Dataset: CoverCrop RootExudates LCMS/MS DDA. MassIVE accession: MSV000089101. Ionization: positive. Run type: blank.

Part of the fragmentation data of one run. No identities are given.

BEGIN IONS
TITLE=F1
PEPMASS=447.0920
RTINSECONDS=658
73.045 7
147.064 21
148.065 11
149.065 9
207.022 5
207.033 16
208.044 9
209.030 13
209.046 6
223.064 18
224.073 9
303.227 8
324.986 10
325.980 5
326.981 20
326.998 12
341.019 44
342.021 40
343.015 100
343.040 8
343.242 5
344.022 15
357.092 6
358.189 5
358.305 6
359.257 6
389.304 20
407.252 14
END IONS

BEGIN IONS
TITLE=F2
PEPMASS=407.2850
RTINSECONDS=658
87.041 28
93.073 57
106.076 42
119.086 75
121.099 28
123.085 60
135.128 61
139.032 35
143.082 42
150.134 64
178.124 28
197.198 33
205.147 50
211.062 29
295.145 29
295.157 63
296.168 40
306.265 50
319.165 49
321.208 29
321.243 56
333.228 29
333.278 100
349.209 29
366.208 32
371.247 61
389.307 33
389.352 93
END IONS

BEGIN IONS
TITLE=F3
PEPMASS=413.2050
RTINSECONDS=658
85.104 8
91.054 5
111.086 4
114.987 5
115.046 6
159.119 6
167.102 4
188.986 21
204.063 6
210.145 5
222.154 7
227.184 10
232.161 5
242.044 5
242.097 100
243.101 22
247.258 5
268.073 6
273.927 6
275.027 5
275.161 9
277.112 5
289.106 4
301.103 43
301.118 53
315.150 4
328.215 6
395.172 4
END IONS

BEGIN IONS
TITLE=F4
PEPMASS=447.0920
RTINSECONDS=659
73.044 5
73.050 6
107.974 10
109.075 4
139.045 6
147.065 28
149.062 5
159.131 7
207.034 32
208.038 8
223.062 6
224.068 10
278.805 5
319.218 4
324.993 4
326.985 29
327.984 5
341.019 38
342.024 25
343.020 100
344.016 7
358.325 4
383.259 4
389.308 18
390.303 4
403.315 9
407.200 7
430.274 4
END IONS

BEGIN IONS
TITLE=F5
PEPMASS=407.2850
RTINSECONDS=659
95.086 11
131.136 13
133.102 6
139.085 5
151.153 6
210.111 6
235.052 21
236.177 9
279.099 5
289.097 6
295.150 11
295.167 7
296.152 6
303.698 8
305.245 10
306.242 5
325.220 6
327.157 6
333.277 6
350.168 6
367.260 6
371.241 5
371.260 5
375.257 6
381.125 6
389.269 6
389.300 25
407.285 100
END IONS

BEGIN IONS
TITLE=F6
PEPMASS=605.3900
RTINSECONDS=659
117.090 22
177.049 22
214.116 28
223.090 22
279.194 22
321.165 46
331.093 22
337.204 26
338.194 23
373.243 24
378.862 33
385.185 23
387.191 29
396.735 24
405.295 27
439.248 23
465.776 24
487.345 23
492.395 42
518.084 30
527.259 28
535.327 24
541.638 39
545.395 28
546.348 23
565.293 24
569.396 37
605.389 100
END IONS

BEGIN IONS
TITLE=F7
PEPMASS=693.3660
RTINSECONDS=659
107.084 25
149.098 31
197.140 30
253.214 62
261.181 26
273.726 25
335.146 37
363.149 31
368.992 54
371.993 69
393.232 27
467.304 42
505.275 28
532.299 48
537.372 36
542.246 30
564.360 100
572.242 54
577.038 28
584.315 36
595.451 58
603.372 33
609.246 30
620.405 26
636.406 47
648.271 35
652.455 27
686.164 26
END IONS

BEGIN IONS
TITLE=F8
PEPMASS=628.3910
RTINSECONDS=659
83.080 34
110.028 37
117.083 98
133.084 32
139.121 69
151.097 92
169.123 37
176.138 65
181.117 58
184.131 40
191.155 52
219.142 100
225.109 39
235.096 32
236.154 37
279.138 60
312.285 89
313.258 39
315.235 39
334.192 45
338.162 32
372.797 36
385.182 74
401.149 81
484.363 74
503.108 34
569.293 58
584.414 87
END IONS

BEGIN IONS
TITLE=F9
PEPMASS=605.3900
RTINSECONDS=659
121.103 10
221.082 10
224.826 8
235.133 16
249.192 10
308.333 10
309.143 10
350.202 8
350.265 9
351.176 14
351.240 10
353.152 11
353.194 21
361.280 10
366.238 11
373.214 23
385.185 18
391.259 17
395.252 10
407.282 14
453.288 9
478.295 13
530.105 10
537.846 9
543.434 9
545.395 15
585.393 10
605.393 100
END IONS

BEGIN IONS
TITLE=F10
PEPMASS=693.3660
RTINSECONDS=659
113.065 2
140.047 2
140.074 3
142.058 4
149.093 2
150.064 2
155.082 3
170.118 2
184.074 2
205.150 4
252.133 2
279.178 4
337.140 2
411.260 3
412.700 2
425.927 4
494.255 2
506.302 2
514.722 2
528.237 3
561.421 4
562.382 4
594.679 3
608.284 2
651.235 2
653.010 3
675.385 4
693.370 100
END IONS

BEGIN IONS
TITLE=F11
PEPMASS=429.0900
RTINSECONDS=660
82.075 32
84.043 30
107.095 78
120.852 28
133.102 25
138.093 30
151.161 49
175.120 24
179.072 30
185.129 32
194.071 25
195.142 38
207.137 58
268.124 37
272.952 27
291.199 27
305.815 25
311.300 29
337.217 25
383.212 27
388.155 35
388.185 100
389.175 37
389.294 30
393.210 25
393.318 38
411.229 25
412.185 25
END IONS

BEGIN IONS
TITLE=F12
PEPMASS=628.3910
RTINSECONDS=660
89.061 24
108.084 20
123.085 46
133.086 21
141.073 24
247.127 19
263.117 18
266.210 18
298.047 34
303.038 20
304.176 23
321.233 22
373.271 21
385.184 24
407.251 23
411.338 20
430.750 21
437.345 23
446.106 20
451.320 24
459.246 18
462.335 22
502.274 100
512.335 24
542.308 30
542.901 25
561.400 22
599.386 20
END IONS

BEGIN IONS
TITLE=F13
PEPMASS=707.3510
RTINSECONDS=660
172.138 1
188.104 1
204.101 1
264.168 1
347.204 1
358.298 1
383.249 1
388.210 1
390.230 1
401.154 1
475.248 1
478.311 2
495.315 1
501.721 1
559.460 1
589.367 1
592.200 1
603.646 1
612.116 1
629.409 1
661.403 1
664.251 1
689.497 1
707.361 100
END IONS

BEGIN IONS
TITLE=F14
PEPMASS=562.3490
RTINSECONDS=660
81.075 44
167.109 27
201.117 75
247.166 24
257.914 27
273.171 26
291.160 41
304.252 25
327.248 43
333.217 34
335.252 34
336.328 79
343.178 100
360.320 63
377.233 68
385.189 25
398.138 29
403.175 58
419.363 30
439.805 38
475.306 43
476.320 26
480.226 29
481.276 34
498.347 25
507.277 45
510.209 38
552.251 27
END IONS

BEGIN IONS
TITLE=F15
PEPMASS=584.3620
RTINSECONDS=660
59.048 25
95.088 39
133.087 41
139.077 29
231.163 29
233.192 29
236.135 26
245.096 55
277.169 29
303.224 25
349.199 31
367.192 29
372.140 40
377.232 29
378.299 30
384.773 28
403.312 30
406.245 29
415.142 29
415.208 33
486.313 26
503.177 25
523.316 46
527.346 100
537.584 40
547.090 28
556.362 45
573.458 26
END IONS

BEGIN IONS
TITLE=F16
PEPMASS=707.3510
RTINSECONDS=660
126.065 64
184.038 61
204.040 100
305.216 64
307.163 52
353.269 48
415.254 77
466.741 66
495.198 57
498.034 73
500.110 50
510.358 95
542.750 52
545.998 52
566.037 50
566.504 68
587.430 59
599.893 88
621.296 54
647.333 64
677.376 48
685.005 55
END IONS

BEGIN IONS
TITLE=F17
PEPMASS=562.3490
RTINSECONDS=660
81.067 15
95.085 16
97.102 25
108.051 17
109.101 15
141.092 19
193.164 16
195.101 16
201.106 22
204.173 17
205.131 17
209.080 20
249.158 18
273.173 58
281.694 17
327.262 100
353.183 20
375.148 16
389.301 38
394.077 17
419.188 17
439.812 28
448.362 19
475.350 31
521.315 17
521.332 19
533.289 17
545.341 16
END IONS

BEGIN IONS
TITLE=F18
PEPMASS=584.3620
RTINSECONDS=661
133.102 48
223.132 64
273.148 75
293.171 43
305.247 68
375.189 43
388.144 39
391.717 50
412.716 50
440.219 63
461.313 45
474.249 100
485.247 48
485.794 43
499.193 39
501.178 39
501.440 84
505.348 43
515.190 41
527.188 37
535.203 37
541.353 41
541.500 41
542.804 52
556.305 64
567.267 77
567.326 86
569.676 41
END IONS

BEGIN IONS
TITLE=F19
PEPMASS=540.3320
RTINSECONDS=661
111.082 60
114.062 56
152.085 45
154.010 40
217.128 65
229.200 60
259.044 47
263.135 53
276.173 42
278.285 95
293.168 56
300.285 67
343.229 65
347.278 84
367.998 49
370.169 42
385.204 44
394.246 42
418.331 42
441.814 47
459.221 67
467.267 44
477.373 53
481.105 65
494.374 49
504.338 100
508.069 100
522.357 44
END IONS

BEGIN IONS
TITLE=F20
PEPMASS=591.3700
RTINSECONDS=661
117.088 4
163.152 4
205.122 4
265.114 4
266.174 6
273.170 4
279.175 4
297.246 4
361.230 6
373.182 5
377.279 4
416.287 8
443.396 4
445.324 6
455.328 4
460.353 6
475.326 6
503.389 4
517.385 5
517.413 6
518.392 5
519.415 3
550.155 4
551.241 4
552.322 3
556.324 5
556.396 4
591.371 100
END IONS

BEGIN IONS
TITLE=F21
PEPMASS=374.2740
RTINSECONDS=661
73.044 21
73.050 15
74.047 5
95.080 10
121.106 13
135.110 6
139.078 6
173.098 7
175.209 6
203.118 10
205.163 10
206.194 5
215.139 6
266.996 32
268.000 100
268.997 26
269.008 31
270.001 12
282.050 5
299.208 7
317.206 7
324.265 5
333.238 7
334.090 6
356.067 26
356.089 8
357.062 10
357.087 6
END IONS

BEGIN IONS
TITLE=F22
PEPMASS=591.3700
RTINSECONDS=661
153.060 44
183.063 31
218.131 50
221.125 91
233.151 28
263.161 33
330.658 36
343.227 47
365.232 44
366.969 65
377.272 30
385.169 43
403.302 31
414.316 34
415.368 30
417.279 32
419.288 30
421.176 50
439.333 39
444.331 50
447.939 34
463.480 61
479.117 30
531.360 41
534.277 39
547.371 100
550.381 34
553.335 31
END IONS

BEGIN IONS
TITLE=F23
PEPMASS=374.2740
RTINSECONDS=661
73.041 4
73.049 28
91.052 3
116.998 3
123.083 5
149.139 6
153.114 4
184.076 14
201.175 4
205.196 4
216.137 6
216.883 4
223.947 4
251.152 3
267.000 57
268.001 100
268.988 16
269.004 33
278.233 3
283.051 10
299.086 4
305.220 4
333.234 6
340.045 4
356.072 22
356.087 9
357.041 5
357.068 18
END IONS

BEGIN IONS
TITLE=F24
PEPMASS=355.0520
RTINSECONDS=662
73.049 29
121.104 7
133.102 7
137.120 6
164.869 6
164.880 9
165.873 9
185.129 6
187.120 10
193.101 6
211.100 8
226.881 10
254.867 17
259.903 8
267.000 100
267.991 5
268.008 17
268.798 5
269.088 5
271.085 5
271.123 6
271.206 6
272.884 12
282.138 5
297.127 7
338.120 4
338.206 4
339.041 6
END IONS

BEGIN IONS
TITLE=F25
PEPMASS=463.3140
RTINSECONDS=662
113.096 30
117.073 38
133.008 26
183.061 48
203.109 39
242.162 34
279.168 36
279.807 92
289.127 33
305.116 26
324.300 45
333.272 27
343.825 35
345.245 55
345.286 27
363.257 60
363.291 28
364.074 40
389.304 100
403.317 95
405.291 30
405.335 49
405.351 30
407.293 27
417.297 49
431.318 34
445.167 44
446.039 30
END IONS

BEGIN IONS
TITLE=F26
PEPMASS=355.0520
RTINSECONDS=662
73.050 15
122.107 10
133.102 5
157.087 5
164.865 8
166.900 7
187.034 4
193.012 10
200.149 4
215.109 5
217.190 6
220.185 4
226.155 4
244.184 6
250.966 10
254.864 18
255.078 7
255.869 10
255.886 5
267.000 100
267.996 28
268.979 4
270.218 4
271.198 6
281.167 5
291.146 5
315.101 7
340.055 5
END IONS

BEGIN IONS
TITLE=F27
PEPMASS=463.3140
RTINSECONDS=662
95.088 33
131.112 30
155.088 26
171.144 30
192.183 27
203.103 22
208.207 28
234.194 31
260.132 37
263.049 38
277.151 51
322.240 27
324.307 61
325.302 24
343.305 27
345.273 51
347.306 28
361.264 24
389.318 29
403.320 100
404.330 44
405.330 90
405.348 69
407.079 33
422.257 30
423.250 50
434.253 27
446.380 26
END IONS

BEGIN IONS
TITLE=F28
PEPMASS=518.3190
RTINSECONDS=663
151.073 19
202.903 28
208.137 34
221.120 19
231.070 20
272.252 20
313.181 21
321.247 36
331.309 46
361.268 34
389.289 52
397.132 100
399.254 25
403.284 38
404.288 24
405.287 24
430.368 65
431.279 21
433.302 29
449.276 41
459.348 32
459.910 31
461.563 19
462.386 20
463.151 39
473.277 21
477.162 29
501.354 23
END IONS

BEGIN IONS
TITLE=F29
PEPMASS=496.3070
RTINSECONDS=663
103.075 50
110.107 100
123.084 42
156.115 50
158.021 62
203.179 42
227.125 48
233.166 78
249.997 64
281.165 82
285.236 56
296.292 50
311.921 46
314.920 64
321.232 46
333.211 62
351.207 68
370.178 74
386.242 52
416.321 76
423.445 50
438.434 84
455.227 76
455.310 44
457.195 64
457.231 60
464.218 52
479.369 56
END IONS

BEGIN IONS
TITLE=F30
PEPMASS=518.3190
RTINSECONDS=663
105.041 46
109.105 30
115.074 31
123.079 36
201.167 40
207.134 55
208.148 38
220.145 33
259.096 29
261.155 31
281.045 31
289.155 63
385.190 29
391.233 30
395.129 100
397.130 86
405.303 39
429.302 40
431.389 37
436.152 42
445.263 33
459.342 50
459.356 58
459.374 54
475.189 37
477.324 35
477.343 31
500.360 64
END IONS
